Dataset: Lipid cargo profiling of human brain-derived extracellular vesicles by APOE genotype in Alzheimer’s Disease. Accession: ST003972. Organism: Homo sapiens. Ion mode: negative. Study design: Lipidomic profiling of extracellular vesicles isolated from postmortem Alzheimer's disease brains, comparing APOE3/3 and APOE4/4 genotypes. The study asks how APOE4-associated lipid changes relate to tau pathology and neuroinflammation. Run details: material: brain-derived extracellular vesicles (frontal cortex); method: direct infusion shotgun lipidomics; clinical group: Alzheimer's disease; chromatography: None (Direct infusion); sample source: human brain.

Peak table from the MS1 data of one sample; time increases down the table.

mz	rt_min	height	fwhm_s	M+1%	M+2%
674.369	0.30	4.7e4	16	-	-
902.548	0.30	5.0e4	7	-	-
817.507	0.30	4.8e4	9	-	-
828.539	0.30	4.0e4	3	-	-
558.315	0.30	3.6e4	4	-	-
780.571	0.31	8.4e4	29	-	-
867.523	0.31	4.9e4	14	-	-
820.856	0.31	4.4e4	5	-	-
841.539	0.31	3.6e4	8	-	-
739.535	0.32	8.4e4	21	-	-
742.498	0.32	4.8e4	6	-	-
770.366	0.32	4.8e4	5	-	-
851.641	0.32	4.7e4	5	-	-
784.511	0.32	4.6e4	10	-	-
836.622	0.32	4.1e4	10	-	-
831.526	0.32	3.1e4	5	-	-
608.322	0.33	4.8e4	24	-	-
819.539	0.33	4.0e4	6	-	-
860.539	0.34	4.2e4	7	-	-
716.300	0.34	3.7e4	4	-	-
748.503	0.35	8.4e4	22	-	-
797.568	0.35	7.7e4	37	-	-
919.677	0.35	4.2e4	5	-	-
730.232	0.35	4.1e4	12	-	-
756.557	0.35	3.8e4	13	-	-
866.661	0.36	4.4e4	8	-	-
653.387	0.36	4.2e4	14	-	-
692.380	0.36	4.0e4	8	-	-
614.530	0.36	3.9e4	11	-	-
556.342	0.36	3.0e4	5	-	-
788.584	0.37	4.5e4	11	-	-
797.519	0.37	3.6e4	6	-	-
686.605	0.37	3.3e4	5	-	-
845.539	0.37	5.9e4	30	-	-
697.612	0.37	4.8e4	31	-	-
581.331	0.37	4.2e4	9	-	-
886.511	0.37	4.0e4	3	-	-
829.581	0.37	3.1e4	4	-	-
772.523	0.38	7.7e4	15	-	-
807.504	0.38	4.3e4	6	-	-
676.385	0.38	4.0e4	23	-	-
872.568	0.38	3.7e4	4	-	-
699.480	0.38	3.3e4	3	-	-
662.369	0.39	3.8e4	5	-	-
558.316	0.39	3.3e4	4	-	-
819.537	0.41	3.6e4	3	-	-
932.525	0.42	8.3e4	59	-	-
711.982	0.42	6.7e4	49	-	-
826.561	0.42	6.3e4	19	-	-
668.381	0.42	5.1e4	9	-	-
914.542	0.42	4.1e4	5	-	-
830.594	0.42	3.9e4	8	-	-
584.301	0.42	3.6e4	12	-	-
830.556	0.42	3.0e4	4	-	-
669.298	0.43	9.4e4	59	-	-
773.556	0.43	6.7e4	32	-	-
900.528	0.43	6.7e4	59	-	-
861.664	0.43	6.4e4	42	-	-
678.364	0.43	5.1e4	35	-	-
770.366	0.43	4.9e4	8	-	-
827.307	0.43	4.8e4	13	-	-
621.359	0.43	4.8e4	6	-	-
757.505	0.43	4.5e4	16	-	-
805.524	0.43	4.3e4	9	-	-
571.499	0.43	4.3e4	17	-	-
940.833	0.43	3.7e4	3	-	-
678.437	0.43	3.7e4	3	-	-
955.541	0.43	3.4e4	4	-	-
590.348	0.43	3.2e4	5	-	-
870.517	0.44	7.1e4	43	-	-
784.514	0.44	5.6e4	20	-	-
606.380	0.44	4.8e4	16	-	-
851.530	0.44	4.4e4	20	-	-
903.611	0.44	4.4e4	6	-	-
634.374	0.44	3.8e4	7	-	-
694.396	0.44	3.6e4	8	-	-
815.530	0.44	3.4e4	8	-	-
715.006	0.44	5.0e4	12	-	-
916.524	0.44	4.4e4	9	-	-
787.187	0.44	4.0e4	8	-	-
564.296	0.44	3.6e4	6	-	-
583.289	0.45	5.1e4	8	-	-
752.562	0.46	6.6e4	49	-	-
594.380	0.46	5.8e4	57	-	-
586.270	0.46	4.7e4	4	-	-
949.568	0.46	3.6e4	6	-	-
832.516	0.47	5.5e4	41	-	-
975.785	0.47	4.7e4	15	-	-
624.353	0.47	4.4e4	5	-	-
652.348	0.47	3.2e4	3	-	-
914.506	0.48	5.7e4	19	-	-
889.583	0.48	5.5e4	11	-	-
846.531	0.48	4.8e4	12	-	-
828.541	0.48	4.7e4	8	-	-
856.500	0.48	4.7e4	5	-	-
692.416	0.48	4.6e4	19	-	-
902.548	0.48	4.5e4	4	-	-
718.396	0.48	4.0e4	11	-	-
677.493	0.48	3.7e4	7	-	-
870.553	0.49	5.1e4	28	-	-
828.506	0.49	4.2e4	15	-	-
724.531	0.49	3.9e4	14	-	-
940.833	0.50	5.4e4	4	-	-
927.511	0.50	4.9e4	10	-	-
661.549	0.50	4.8e4	34	-	-
652.384	0.51	4.6e4	19	-	-
896.495	0.51	4.1e4	4	-	-
580.364	0.51	4.1e4	10	-	-
799.534	0.51	3.7e4	6	-	-
868.539	0.51	3.5e4	4	-	-
875.660	0.51	9.0e4	58	-	-
804.519	0.51	8.7e4	59	-	-
763.571	0.51	8.1e4	60	-	-
813.586	0.51	7.7e4	59	-	-
832.647	0.51	7.6e4	27	-	-
821.633	0.51	7.2e4	12	-	-
722.515	0.51	6.4e4	51	-	-
878.669	0.51	5.7e4	7	-	-
858.626	0.51	5.6e4	25	-	-
838.526	0.51	5.4e4	25	-	-
974.834	0.51	5.2e4	8	-	-
842.551	0.51	5.1e4	53	-	-
836.622	0.51	5.1e4	13	-	-
589.499	0.51	5.1e4	30	-	-
863.615	0.51	4.9e4	20	-	-
752.502	0.51	4.8e4	28	-	-
578.348	0.51	3.9e4	8	-	-
638.333	0.52	3.2e4	6	-	-
622.338	0.53	4.6e4	10	-	-
552.960	0.53	3.8e4	7	-	-
756.520	0.56	6.1e4	18	-	-
608.287	0.56	5.7e4	51	-	-
886.512	0.56	3.9e4	7	-	-
799.568	0.57	4.2e4	5	-	-
875.615	0.57	3.8e4	3	-	-
590.348	0.57	3.4e4	5	-	-
698.473	0.58	4.2e4	4	-	-
901.629	0.58	3.7e4	3	-	-
881.522	0.59	6.1e4	43	-	-
797.535	0.59	4.4e4	8	-	-
841.538	0.59	3.8e4	3	-	-
733.492	0.59	3.0e4	4	-	-
856.501	0.60	3.8e4	8	-	-
662.370	0.60	3.6e4	6	-	-
692.380	0.61	3.8e4	4	-	-
654.307	0.61	3.8e4	5	-	-
828.541	0.61	3.6e4	5	-	-
873.681	0.62	8.2e4	60	-	-
898.511	0.63	8.5e4	19	-	-
900.626	0.63	7.9e4	40	-	-
808.529	0.63	7.6e4	58	-	-
844.609	0.63	7.3e4	59	-	-
637.357	0.63	5.5e4	13	-	-
558.595	0.63	5.5e4	43	-	-
603.478	0.63	5.3e4	25	-	-
875.680	0.63	5.3e4	14	-	-
860.675	0.63	5.0e4	5	-	-
889.584	0.63	4.9e4	4	-	-
620.358	0.63	4.9e4	14	-	-
866.661	0.63	4.8e4	9	-	-
965.563	0.63	4.7e4	5	-	-
727.494	0.63	4.5e4	9	-	-
872.569	0.63	4.5e4	5	-	-
880.612	0.63	4.0e4	6	-	-
898.547	0.63	3.9e4	9	-	-
734.264	0.63	3.7e4	6	-	-
612.101	0.63	3.5e4	7	-	-
819.538	0.64	6.7e4	16	-	-
842.630	0.64	6.4e4	29	62	-
918.671	0.64	6.0e4	8	-	-
579.280	0.64	5.0e4	8	-	-
613.094	0.64	4.5e4	5	-	-
755.581	0.64	4.2e4	7	-	-
930.637	0.64	4.1e4	20	-	-
718.396	0.64	3.9e4	6	-	-
778.540	0.64	6.4e4	36	-	-
975.786	0.64	5.5e4	18	-	-
902.548	0.64	5.1e4	27	-	-
621.358	0.64	4.5e4	9	-	-
826.562	0.65	7.0e4	12	-	-
817.506	0.65	5.1e4	14	-	-
654.364	0.65	4.7e4	40	-	-
783.469	0.65	4.1e4	16	-	-
559.288	0.68	4.5e4	24	-	-
949.568	0.68	4.3e4	8	-	-
830.555	0.68	3.7e4	6	-	-
844.500	0.68	3.6e4	5	-	-
558.316	0.69	3.7e4	12	-	-
901.630	0.69	3.1e4	4	-	-
823.534	0.70	9.2e4	60	-	-
848.656	0.70	7.0e4	25	-	-
564.296	0.70	6.2e4	6	-	-
798.567	0.70	4.5e4	20	-	-
818.630	0.70	4.0e4	4	-	-
580.273	0.70	3.8e4	8	-	-
714.502	0.71	6.1e4	19	-	-
696.375	0.71	5.3e4	30	-	-
805.523	0.71	4.8e4	18	-	-
741.506	0.71	4.6e4	5	-	-
584.301	0.71	3.6e4	6	-	-
676.385	0.71	4.0e4	5	-	-
581.330	0.72	4.2e4	7	-	-
784.513	0.73	6.1e4	12	-	-
752.502	0.73	5.8e4	4	-	-
868.536	0.73	5.1e4	8	-	-
919.678	0.73	4.7e4	11	-	-
809.534	0.73	3.3e4	3	-	-
606.379	0.74	4.1e4	7	-	-
652.384	0.74	3.9e4	9	-	-
799.535	0.75	4.6e4	8	-	-
699.481	0.75	4.5e4	7	-	-
776.964	0.75	4.1e4	6	-	-
846.531	0.75	3.8e4	7	-	-
826.491	0.76	6.3e4	60	-	-
678.436	0.76	3.8e4	6	-	-
728.013	0.77	8.2e4	20	-	-
695.416	0.77	7.8e4	59	-	-
795.521	0.77	7.6e4	16	-	-
762.508	0.77	6.4e4	41	-	-
736.991	0.77	6.0e4	15	-	-
943.806	0.77	6.0e4	26	-	-
916.522	0.77	4.4e4	12	-	-
612.101	0.77	4.3e4	9	-	-
843.634	0.77	3.8e4	10	-	-
870.625	0.77	3.8e4	4	-	-
772.522	0.78	5.4e4	12	-	-
653.387	0.78	5.2e4	17	-	-
694.396	0.78	4.8e4	14	-	-
565.371	0.78	4.4e4	12	-	-
871.519	0.78	3.6e4	7	-	-
841.539	0.78	3.5e4	13	-	-
821.537	0.78	7.6e4	58	-	-
659.522	0.78	6.2e4	49	-	-
821.633	0.78	6.0e4	6	-	-
608.322	0.78	6.0e4	15	-	-
751.530	0.78	5.2e4	9	-	-
845.539	0.78	5.1e4	5	-	-
887.851	0.78	5.0e4	15	-	-
788.509	0.78	3.5e4	6	-	-
818.551	0.80	6.7e4	60	-	-
619.919	0.80	6.6e4	21	-	-
573.332	0.80	4.6e4	31	-	-
795.599	0.80	4.2e4	8	-	-
677.493	0.80	3.6e4	11	-	-
901.630	0.80	3.6e4	7	-	-
803.530	0.81	7.7e4	26	-	-
866.522	0.81	6.0e4	25	-	-
631.509	0.81	5.9e4	21	-	-
705.437	0.81	5.7e4	21	-	-
752.502	0.81	5.2e4	13	-	-
648.354	0.81	4.9e4	25	-	-
755.544	0.81	4.4e4	14	-	-
881.503	0.81	3.9e4	7	-	-
609.360	0.81	3.3e4	5	-	-
850.638	0.82	7.9e4	17	-	-
807.505	0.82	5.4e4	27	-	-
575.446	0.82	4.4e4	4	-	-
581.296	0.83	3.2e4	4	-	-
827.523	0.84	7.7e4	28	-	-
922.660	0.84	6.2e4	4	-	-
723.499	0.84	6.0e4	19	-	-
953.843	0.84	6.0e4	27	-	-
715.005	0.84	5.6e4	26	-	-
784.514	0.84	5.0e4	6	65	-
889.583	0.84	5.0e4	12	-	-
875.614	0.84	4.4e4	3	-	-
856.500	0.84	4.1e4	7	-	-
580.273	0.84	3.8e4	4	-	-
800.510	0.85	7.5e4	16	-	-
915.646	0.85	6.7e4	61	-	-
763.528	0.85	6.5e4	27	-	-
664.349	0.85	6.1e4	28	-	-
828.540	0.85	4.9e4	12	-	-
896.494	0.85	4.6e4	8	-	-
638.333	0.85	4.5e4	3	-	-
930.537	0.85	4.1e4	5	-	-
654.306	0.85	3.9e4	6	-	-
821.519	0.85	9.4e4	15	-	-
674.369	0.85	4.1e4	23	-	-
558.316	0.85	4.0e4	12	-	-
757.505	0.86	5.9e4	20	-	-
559.288	0.86	4.9e4	15	-	-
637.357	0.86	4.0e4	7	-	-
621.359	0.86	3.8e4	7	-	-
826.562	0.87	8.6e4	11	-	-
853.581	0.87	8.3e4	59	-	-
974.834	0.87	5.8e4	27	-	-
863.615	0.87	5.6e4	5	-	-
845.613	0.87	5.2e4	5	-	-
817.506	0.87	4.5e4	17	-	-
742.499	0.87	4.5e4	23	-	-
588.332	0.87	4.2e4	7	-	-
727.530	0.87	3.3e4	4	-	-
872.568	0.87	3.1e4	7	-	-
709.443	0.88	6.3e4	13	-	-
620.358	0.88	4.7e4	12	-	-
838.526	0.90	4.6e4	9	-	-
922.659	0.90	4.4e4	8	-	-
810.495	0.90	3.5e4	7	-	-
823.567	0.91	4.4e4	6	-	-
827.495	0.92	6.0e4	57	-	-
756.520	0.92	4.8e4	15	-	-
805.544	0.92	4.1e4	8	-	-
655.565	0.92	4.1e4	7	-	-
914.542	0.92	3.8e4	2	-	-
579.280	0.92	3.2e4	5	-	-
827.307	0.92	4.4e4	5	-	-
761.555	0.92	4.3e4	5	-	-
727.494	0.92	4.2e4	16	-	-
845.538	0.92	4.2e4	5	-	-
793.560	0.92	4.1e4	4	-	-
664.385	0.92	3.9e4	10	-	-
634.374	0.92	3.5e4	5	-	-
866.662	0.92	3.5e4	3	-	-
926.936	0.92	3.3e4	7	-	-
782.570	0.92	3.3e4	4	-	-
820.856	0.93	7.2e4	25	-	-
940.833	0.93	5.8e4	26	-	-
867.523	0.93	4.7e4	6	-	-
622.338	0.93	4.2e4	5	-	-
688.268	0.93	4.1e4	17	-	-
870.949	0.93	3.7e4	5	-	-
597.362	0.93	3.6e4	10	-	-
870.554	0.93	3.5e4	11	-	-
678.437	0.93	2.9e4	8	-	-
830.556	0.94	4.6e4	6	-	-
658.574	0.94	4.2e4	8	-	-
914.507	0.95	4.7e4	13	-	-
872.531	0.95	4.6e4	8	-	-
828.539	0.95	4.2e4	4	-	-
950.535	0.95	3.8e4	4	-	-
556.342	0.95	3.7e4	4	-	-
872.844	0.97	7.5e4	27	-	-
703.522	0.97	4.9e4	10	-	-
836.621	0.97	4.3e4	15	-	-
606.379	0.97	4.2e4	4	-	-
973.841	0.97	4.1e4	4	-	-
564.296	0.97	3.9e4	12	-	-
763.513	0.97	3.7e4	8	-	-
552.960	0.97	3.5e4	4	-	-
786.854	0.98	7.2e4	28	-	-
772.524	0.98	5.6e4	3	-	-
868.609	0.98	5.4e4	34	-	-
970.943	0.98	5.0e4	32	-	-
557.322	0.98	4.2e4	3	-	-
930.638	0.98	3.9e4	3	-	-
580.364	0.98	3.6e4	6	-	-
881.503	0.98	3.5e4	4	-	-
888.570	0.99	9.1e4	5	-	-
725.478	0.99	8.8e4	60	-	-
865.579	0.99	6.7e4	21	-	-
875.679	0.99	6.4e4	8	-	-
603.478	0.99	5.4e4	16	-	-
793.560	0.99	5.4e4	4	-	-
799.534	0.99	4.8e4	10	-	-
919.678	0.99	4.7e4	7	-	-
881.523	0.99	4.4e4	4	-	-
863.614	0.99	4.4e4	4	-	-
871.519	0.99	4.3e4	10	-	-
724.530	0.99	4.2e4	3	-	-
851.529	0.99	4.2e4	14	-	-
589.499	0.99	4.0e4	5	-	-
740.526	0.99	3.5e4	5	-	-
799.569	0.99	3.4e4	4	-	-
916.523	0.99	3.2e4	4	-	-
790.539	1.00	9.2e4	5	-	-
794.570	1.00	5.4e4	2	-	-
618.551	1.00	2.4e4	4	-	-
838.395	1.01	3.8e4	4	-	-
634.374	1.01	3.2e4	3	-	-
579.280	1.01	2.6e4	4	-	-
896.495	1.07	2.8e4	4	-	-
782.570	1.07	2.6e4	5	-	-
878.669	1.07	2.6e4	8	-	-
654.306	1.07	2.4e4	3	-	-
727.510	1.08	9.5e4	3	-	-
714.502	1.08	4.6e4	3	-	-
678.364	1.08	4.1e4	3	-	-
744.484	1.08	3.7e4	4	-	-
795.599	1.08	3.3e4	5	-	-
657.366	1.08	3.3e4	3	-	-
608.322	1.08	3.2e4	5	-	-
678.400	1.08	3.1e4	7	-	-
692.380	1.08	2.9e4	3	-	-
556.342	1.08	2.8e4	3	-	-
874.584	1.08	2.8e4	4	-	-
779.522	1.11	2.2e4	3	-	-
753.565	1.12	2.6e4	7	-	-
667.763	1.13	3.1e4	9	-	-
609.804	1.13	2.8e4	5	-	-
860.945	1.15	3.4e4	7	-	-
888.568	1.16	9.2e4	6	-	-
714.303	1.16	7.4e4	21	-	-
611.098	1.16	7.2e4	21	-	-
812.511	1.16	6.2e4	20	-	-
863.615	1.16	4.7e4	19	-	-
778.541	1.16	3.9e4	9	-	-
752.502	1.16	3.9e4	12	-	-
817.506	1.16	3.7e4	4	-	-
807.505	1.16	3.6e4	7	-	-
